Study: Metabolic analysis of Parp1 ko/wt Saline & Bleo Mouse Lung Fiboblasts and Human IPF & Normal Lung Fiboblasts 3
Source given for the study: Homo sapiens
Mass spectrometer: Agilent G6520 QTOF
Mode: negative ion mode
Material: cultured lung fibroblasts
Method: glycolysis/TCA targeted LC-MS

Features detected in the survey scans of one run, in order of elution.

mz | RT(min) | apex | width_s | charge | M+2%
312.906 | 16.49 | 9.7e2 | 45 | - | -
193.055 | 16.49 | 6.2e2 | 12 | - | -
134.865 | 16.51 | 5.7e2 | 15 | - | -
194.905 | 16.52 | 1.1e3 | 27 | - | -
330.921 | 16.54 | 7.1e2 | 29 | - | -
174.952 | 16.56 | 7.2e2 | 18 | - | -
959.982 | 16.57 | 1.6e3 | 53 | - | -
140.010 | 16.59 | 1.4e3 | 12 | - | -
223.021 | 16.59 | 7.3e2 | 21 | - | -
488.960 | 16.62 | 5.8e2 | 9 | - | -
152.937 | 16.64 | 7.6e2 | 25 | - | -
346.031 | 16.64 | 7.0e2 | 10 | - | -
171.137 | 16.64 | 6.7e2 | 4 | - | -
442.109 | 16.64 | 6.1e2 | 13 | - | -
273.092 | 16.67 | 1.3e3 | 20 | - | -
983.999 | 16.67 | 1.1e3 | 20 | - | -
288.064 | 16.69 | 1.5e3 | 16 | - | -
651.113 | 16.71 | 1.5e3 | 13 | 1 | 30
228.096 | 16.71 | 1.4e3 | 19 | - | -
160.007 | 16.71 | 9.9e2 | 12 | - | -
673.094 | 16.71 | 9.0e2 | 16 | - | -
249.032 | 16.72 | 1.9e3 | 14 | - | -
386.016 | 16.72 | 1.8e3 | 21 | - | -
657.123 | 16.72 | 1.5e3 | 12 | 1 | -
177.033 | 16.72 | 1.2e3 | 10 | - | -
260.086 | 16.72 | 1.1e3 | 15 | - | -
145.060 | 16.72 | 8.7e2 | 54 | - | -
174.988 | 16.72 | 6.2e2 | 16 | - | -
210.087 | 16.72 | 5.9e2 | 21 | - | -
254.078 | 16.74 | 1.3e3 | 16 | - | -
401.990 | 16.74 | 1.0e3 | 20 | - | -
388.011 | 16.74 | 9.4e2 | 18 | - | -
1029.441 | 16.74 | 6.2e2 | 14 | - | -
336.897 | 16.74 | 6.2e2 | 48 | - | -
1007.988 | 16.74 | 6.0e2 | 19 | - | -
193.099 | 16.76 | 6.6e2 | 9 | - | -
248.077 | 16.77 | 1.3e3 | 10 | - | -
242.079 | 16.77 | 6.9e2 | 19 | - | -
243.094 | 16.77 | 6.0e2 | 6 | - | -
958.395 | 16.81 | 7.4e2 | 8 | - | -
155.081 | 16.81 | 5.8e2 | 13 | - | -
318.075 | 16.82 | 1.3e3 | 20 | - | -
248.072 | 16.82 | 9.1e2 | 17 | - | -
171.100 | 16.82 | 7.0e2 | 13 | - | -
209.935 | 16.82 | 5.9e2 | 19 | - | -
258.919 | 16.84 | 1.1e3 | 46 | - | -
285.099 | 16.84 | 9.1e2 | 8 | - | -
309.083 | 16.86 | 1.0e3 | 5 | - | -
223.207 | 16.86 | 7.7e2 | 11 | - | -
299.008 | 16.86 | 7.5e2 | 10 | - | -
197.806 | 16.86 | 6.3e2 | 17 | - | -
330.920 | 16.86 | 6.3e2 | 13 | - | -
174.951 | 16.87 | 6.5e2 | 13 | - | -
1073.055 | 16.89 | 8.1e2 | 5 | - | -
171.136 | 16.91 | 1.9e3 | 7 | - | -
755.985 | 16.91 | 1.7e3 | 7 | - | -
889.018 | 16.91 | 1.6e3 | 7 | - | -
1020.032 | 16.91 | 1.0e3 | 5 | - | -
388.021 | 16.91 | 5.8e2 | 5 | - | -
1186.152 | 16.92 | 1.9e3 | 4 | - | -
227.200 | 16.92 | 1.9e3 | 6 | - | -
305.247 | 16.92 | 1.9e3 | 6 | - | -
469.942 | 16.92 | 1.8e3 | 5 | - | -
909.997 | 16.92 | 1.8e3 | 7 | - | -
385.004 | 16.92 | 1.8e3 | 4 | - | -
1148.204 | 16.92 | 1.8e3 | 4 | - | -
877.003 | 16.92 | 1.8e3 | 7 | - | -
113.020 | 16.92 | 1.7e3 | 4 | - | -
284.267 | 16.92 | 1.7e3 | 14 | - | -
1010.019 | 16.92 | 1.6e3 | 6 | - | -
935.965 | 16.92 | 1.6e3 | 5 | - | -
241.216 | 16.92 | 1.6e3 | 7 | - | -
503.964 | 16.92 | 1.5e3 | 4 | - | -
549.009 | 16.92 | 1.5e3 | 4 | - | -
181.008 | 16.92 | 1.5e3 | 8 | - | -
593.978 | 16.92 | 1.5e3 | 6 | - | -
952.022 | 16.92 | 1.5e3 | 5 | - | -
469.019 | 16.92 | 1.5e3 | 6 | - | -
509.016 | 16.92 | 1.5e3 | 5 | - | -
1162.217 | 16.92 | 1.5e3 | 5 | - | -
1092.139 | 16.92 | 1.5e3 | 7 | - | -
1163.193 | 16.92 | 1.4e3 | 8 | 1 | -
142.019 | 16.92 | 1.3e3 | 6 | - | -
924.045 | 16.92 | 1.2e3 | 5 | - | -
887.986 | 16.92 | 1.2e3 | 6 | - | -
1080.014 | 16.92 | 1.2e3 | 14 | - | -
1090.033 | 16.92 | 1.2e3 | 7 | - | -
467.005 | 16.92 | 1.1e3 | 4 | - | -
551.024 | 16.92 | 1.1e3 | 6 | - | -
866.005 | 16.92 | 1.1e3 | 8 | - | -
782.003 | 16.92 | 1.0e3 | 9 | - | -
757.976 | 16.92 | 9.5e2 | 6 | - | -
994.026 | 16.92 | 9.4e2 | 8 | - | -
269.245 | 16.92 | 8.9e2 | 8 | - | -
1005.017 | 16.92 | 8.8e2 | 11 | - | -
347.013 | 16.92 | 8.5e2 | 9 | - | -
725.537 | 16.92 | 8.5e2 | 5 | - | -
279.234 | 16.92 | 8.3e2 | 7 | - | -
709.946 | 16.92 | 8.1e2 | 9 | - | -
1180.977 | 16.92 | 7.9e2 | 5 | - | -
962.996 | 16.92 | 7.8e2 | 9 | - | -
506.005 | 16.92 | 7.6e2 | 5 | - | -
327.176 | 16.92 | 7.3e2 | 15 | - | -
685.981 | 16.92 | 6.9e2 | 4 | - | -
187.098 | 16.92 | 6.0e2 | 9 | - | -
723.514 | 16.92 | 5.8e2 | 5 | - | -
989.017 | 16.94 | 1.9e3 | 8 | - | -
201.037 | 16.94 | 1.6e3 | 9 | - | -
116.969 | 16.94 | 1.5e3 | 24 | - | -
319.020 | 16.94 | 9.2e2 | 7 | - | -
197.060 | 16.94 | 8.3e2 | 6 | - | -
727.551 | 16.94 | 7.3e2 | 8 | - | -
235.179 | 16.94 | 6.7e2 | 46 | - | -
777.005 | 16.94 | 6.5e2 | 5 | - | -
343.178 | 16.95 | 8.4e2 | 7 | - | -
157.122 | 16.97 | 1.6e3 | 233 | - | -
667.190 | 16.97 | 1.3e3 | 17 | 1 | -
641.210 | 16.97 | 1.3e3 | 21 | 1 | -
281.068 | 16.97 | 5.7e2 | 12 | - | -
245.109 | 16.99 | 1.8e3 | 14 | - | -
284.124 | 16.99 | 9.8e2 | 16 | - | -
234.921 | 16.99 | 5.9e2 | 5 | - | -
305.097 | 17.00 | 1.9e3 | 16 | - | -
399.044 | 17.00 | 1.2e3 | 11 | - | -
285.104 | 17.00 | 8.5e2 | 9 | - | -
194.906 | 17.00 | 8.3e2 | 12 | - | -
116.072 | 17.00 | 6.2e2 | 23 | - | -
208.072 | 17.00 | 6.0e2 | 20 | - | -
245.111 | 17.02 | 1.8e3 | 13 | - | -
641.206 | 17.02 | 1.3e3 | 22 | 1 | -
299.187 | 17.02 | 7.1e2 | 9 | - | -
174.991 | 17.02 | 5.8e2 | 8 | - | -
152.936 | 17.04 | 9.1e2 | 21 | - | -
517.113 | 17.04 | 7.3e2 | 10 | - | -
140.010 | 17.05 | 7.9e2 | 23 | - | -
136.931 | 17.05 | 7.9e2 | 7 | - | -
982.410 | 17.05 | 7.2e2 | 7 | - | -
174.954 | 17.05 | 7.2e2 | 9 | - | -
199.170 | 17.05 | 6.7e2 | 15 | - | -
310.105 | 17.05 | 6.5e2 | 6 | - | -
192.959 | 17.05 | 6.2e2 | 15 | - | -
303.084 | 17.07 | 1.8e3 | 13 | - | -
232.009 | 17.07 | 1.7e3 | 15 | - | -
351.099 | 17.07 | 1.0e3 | 14 | - | -
227.091 | 17.07 | 8.5e2 | 13 | - | -
78.959 | 17.09 | 1.8e3 | 17 | - | -
728.995 | 17.09 | 1.7e3 | 4 | - | -
233.078 | 17.09 | 1.1e3 | 11 | - | -
274.109 | 17.09 | 1.1e3 | 16 | - | -
201.038 | 17.09 | 9.6e2 | 12 | - | -
219.069 | 17.09 | 9.5e2 | 8 | - | -
1007.995 | 17.09 | 9.0e2 | 31 | - | -
345.017 | 17.09 | 8.4e2 | 10 | - | -
910.010 | 17.09 | 6.8e2 | 12 | - | -
994.030 | 17.09 | 6.5e2 | 10 | - | -
269.247 | 17.09 | 6.1e2 | 8 | - | -
181.008 | 17.09 | 5.9e2 | 7 | - | -
130.087 | 17.10 | 8.3e2 | 27 | - | -
267.089 | 17.10 | 8.2e2 | 11 | - | -
387.020 | 17.10 | 6.5e2 | 17 | - | -
285.099 | 17.12 | 1.1e3 | 25 | - | -
192.017 | 17.12 | 1.1e3 | 11 | - | -
176.043 | 17.12 | 1.0e3 | 51 | - | -
241.214 | 17.12 | 9.5e2 | 13 | - | -
227.198 | 17.12 | 8.7e2 | 18 | - | -
239.056 | 17.12 | 8.4e2 | 11 | - | -
334.032 | 17.12 | 7.9e2 | 13 | - | -
253.073 | 17.14 | 1.4e3 | 12 | - | -
251.060 | 17.14 | 1.1e3 | 7 | - | -
116.969 | 17.14 | 1.1e3 | 25 | - | -
255.122 | 17.14 | 1.0e3 | 8 | - | -
223.023 | 17.14 | 9.5e2 | 15 | - | -
243.160 | 17.14 | 8.4e2 | 16 | - | -
121.031 | 17.14 | 6.2e2 | 15 | - | -
290.096 | 17.15 | 1.1e3 | 11 | - | -
131.034 | 17.15 | 8.1e2 | 18 | - | -
191.052 | 17.15 | 7.0e2 | 8 | - | -
120.980 | 17.15 | 6.4e2 | 16 | - | -
333.091 | 17.17 | 1.6e3 | 18 | - | -
290.042 | 17.17 | 1.5e3 | 15 | - | -
161.045 | 17.17 | 1.3e3 | 14 | - | -
273.123 | 17.17 | 9.2e2 | 10 | - | -
159.066 | 17.19 | 1.2e3 | 18 | - | -
201.111 | 17.19 | 1.1e3 | 8 | - | -
373.084 | 17.19 | 7.7e2 | 15 | - | -
409.059 | 17.19 | 6.1e2 | 14 | - | -
145.053 | 17.20 | 1.6e3 | 11 | - | -
134.893 | 17.22 | 1.5e3 | 58 | - | -
146.044 | 17.22 | 8.7e2 | 21 | - | -
369.066 | 17.24 | 6.5e2 | 5 | - | -
115.075 | 17.25 | 1.2e3 | 38 | - | -
223.022 | 17.25 | 9.4e2 | 20 | - | -
251.057 | 17.25 | 6.9e2 | 4 | - | -
132.029 | 17.27 | 8.3e2 | 16 | - | -
984.003 | 17.29 | 1.8e3 | 39 | - | -
325.039 | 17.29 | 1.0e3 | 9 | - | -
882.014 | 17.29 | 8.3e2 | 9 | - | -
238.981 | 17.29 | 7.1e2 | 15 | - | -
68.050 | 17.30 | 5.9e2 | 14 | - | -
275.021 | 17.32 | 1.1e3 | 10 | - | -
